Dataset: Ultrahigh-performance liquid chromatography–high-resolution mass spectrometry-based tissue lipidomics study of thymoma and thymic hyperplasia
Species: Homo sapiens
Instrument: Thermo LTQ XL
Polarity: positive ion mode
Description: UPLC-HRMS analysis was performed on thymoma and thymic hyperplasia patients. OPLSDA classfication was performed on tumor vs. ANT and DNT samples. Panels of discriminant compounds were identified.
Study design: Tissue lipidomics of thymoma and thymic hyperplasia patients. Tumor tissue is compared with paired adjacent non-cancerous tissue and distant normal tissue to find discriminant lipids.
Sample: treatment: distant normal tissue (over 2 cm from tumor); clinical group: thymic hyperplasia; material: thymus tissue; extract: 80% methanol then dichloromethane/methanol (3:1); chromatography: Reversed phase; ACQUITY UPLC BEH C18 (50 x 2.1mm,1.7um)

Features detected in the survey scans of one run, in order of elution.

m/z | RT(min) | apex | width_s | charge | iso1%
196.867 | 9.68 | 1.0e4 | 10 | - | -
786.685 | 9.68 | 8.7e3 | 11 | 1 | 48
578.487 | 9.68 | 3.3e3 | 10 | - | -
540.533 | 9.70 | 3.1e4 | 12 | 1 | 28
790.531 | 9.70 | 1.3e4 | 14 | 1 | 46
745.619 | 9.70 | 6.1e3 | 15 | 1 | 52
751.603 | 9.70 | 4.6e3 | 17 | - | -
627.499 | 9.70 | 4.4e3 | 19 | - | -
167.154 | 9.70 | 4.3e3 | 34 | - | -
192.141 | 9.70 | 3.8e3 | 15 | - | -
132.101 | 9.71 | 6.2e4 | 23 | - | -
658.539 | 9.71 | 5.5e4 | 11 | 1 | 32
884.519 | 9.71 | 1.0e4 | 14 | 1 | 44
585.590 | 9.71 | 1.0e4 | 10 | 1 | 29
972.493 | 9.71 | 8.2e3 | 15 | - | -
856.524 | 9.71 | 5.7e3 | 15 | 1 | 56
627.511 | 9.71 | 4.8e3 | 13 | - | -
275.277 | 9.71 | 4.4e3 | 46 | - | -
568.564 | 9.71 | 3.9e3 | 49 | - | -
752.557 | 9.71 | 3.1e3 | 17 | - | -
688.586 | 9.73 | 4.0e4 | 12 | 1 | 42
660.554 | 9.73 | 2.9e4 | 13 | 1 | 36
794.949 | 9.73 | 4.4e3 | 17 | - | -
750.600 | 9.75 | 1.4e4 | 13 | - | -
814.607 | 9.75 | 4.1e3 | 8 | - | -
821.621 | 9.75 | 3.9e3 | 19 | - | -
758.604 | 9.75 | 3.8e3 | 18 | 1 | 64
773.659 | 9.75 | 3.7e3 | 14 | - | -
768.465 | 9.75 | 3.4e3 | 6 | - | -
644.595 | 9.76 | 1.3e4 | 10 | 1 | 48
682.361 | 9.76 | 3.9e3 | 32 | - | -
684.554 | 9.78 | 2.4e4 | 13 | 1 | 42
768.599 | 9.78 | 7.2e3 | 21 | - | -
624.553 | 9.78 | 7.0e3 | 17 | 1 | 46
596.522 | 9.78 | 5.0e3 | 15 | - | -
883.606 | 9.78 | 4.6e3 | 13 | - | -
331.339 | 9.78 | 3.9e3 | 63 | - | -
712.586 | 9.82 | 4.8e4 | 13 | 1 | 44
820.617 | 9.82 | 8.1e3 | 19 | - | -
198.743 | 9.82 | 4.6e3 | 17 | - | -
882.602 | 9.83 | 7.0e3 | 15 | - | -
784.583 | 9.83 | 5.0e3 | 14 | 1 | 64
115.122 | 9.85 | 6.5e4 | 34 | - | -
796.617 | 9.87 | 1.2e4 | 20 | 1 | 57
132.138 | 9.87 | 3.8e3 | 50 | - | -
196.867 | 9.91 | 5.8e3 | 10 | - | -
776.614 | 9.92 | 8.2e3 | 16 | 1 | 47
650.570 | 9.92 | 4.1e3 | 26 | - | -
111.055 | 9.94 | 3.7e3 | 13 | - | -
102.130 | 9.94 | 3.3e3 | 10 | - | -
145.169 | 9.96 | 7.0e4 | 39 | - | -
185.164 | 10.00 | 7.0e3 | 53 | - | -
156.149 | 10.00 | 3.9e3 | 19 | - | -
111.091 | 10.02 | 5.9e4 | 43 | - | -
640.621 | 10.02 | 5.6e3 | 15 | 1 | 67
174.127 | 10.02 | 3.3e3 | 26 | - | -
184.180 | 10.04 | 1.4e4 | 26 | - | -
359.370 | 10.07 | 4.4e3 | 27 | - | -
836.614 | 10.09 | 2.9e4 | 16 | 1 | 46
522.595 | 10.09 | 9.1e3 | 24 | 1 | 40
770.568 | 10.11 | 1.6e4 | 16 | - | -
718.571 | 10.11 | 7.1e3 | 17 | 1 | 39
552.533 | 10.15 | 7.0e3 | 15 | 1 | 43
766.533 | 10.16 | 8.2e3 | 16 | - | -
860.519 | 10.16 | 7.5e3 | 12 | 1 | 39
771.571 | 10.16 | 6.5e3 | 17 | 1 | 32
813.540 | 10.16 | 3.6e3 | 30 | - | -
685.176 | 10.18 | 5.3e3 | 13 | - | -
198.742 | 10.18 | 5.2e3 | 9 | - | -
1016.480 | 10.18 | 4.4e3 | 5 | - | -
686.173 | 10.18 | 4.4e3 | 14 | 1 | 41
429.226 | 10.18 | 3.4e3 | 23 | - | -
832.523 | 10.18 | 3.3e3 | 25 | - | -
124.039 | 10.18 | 3.0e3 | 20 | - | -
603.509 | 10.20 | 4.6e3 | 17 | - | -
745.619 | 10.22 | 5.4e4 | 15 | 1 | 32
684.182 | 10.22 | 1.0e4 | 10 | - | -
835.614 | 10.22 | 7.8e3 | 38 | - | -
740.263 | 10.22 | 4.7e3 | 14 | 1 | 59
273.493 | 10.22 | 4.6e3 | 26 | - | -
767.536 | 10.22 | 4.5e3 | 12 | - | -
882.501 | 10.22 | 3.8e3 | 22 | 1 | 70
605.499 | 10.22 | 3.4e3 | 12 | - | -
834.595 | 10.22 | 2.9e3 | 17 | - | -
838.629 | 10.23 | 9.9e3 | 26 | 1 | 64
684.227 | 10.23 | 9.0e3 | 17 | - | -
685.234 | 10.23 | 6.6e3 | 9 | - | -
1074.814 | 10.23 | 4.8e3 | 11 | 1 | 56
198.744 | 10.23 | 4.6e3 | 5 | - | -
689.208 | 10.23 | 4.4e3 | 14 | - | -
196.866 | 10.25 | 7.1e3 | 15 | - | -
151.096 | 10.25 | 3.8e3 | 6 | - | -
604.513 | 10.25 | 2.9e3 | 21 | - | -
877.546 | 10.27 | 7.0e3 | 38 | 1 | 39
948.492 | 10.27 | 4.9e3 | 24 | 1 | 59
198.739 | 10.30 | 4.5e3 | 17 | - | -
603.497 | 10.30 | 3.3e3 | 12 | - | -
794.942 | 10.30 | 2.9e3 | 10 | - | -
115.122 | 10.34 | 6.3e4 | 24 | - | -
812.537 | 10.34 | 5.7e3 | 49 | - | -
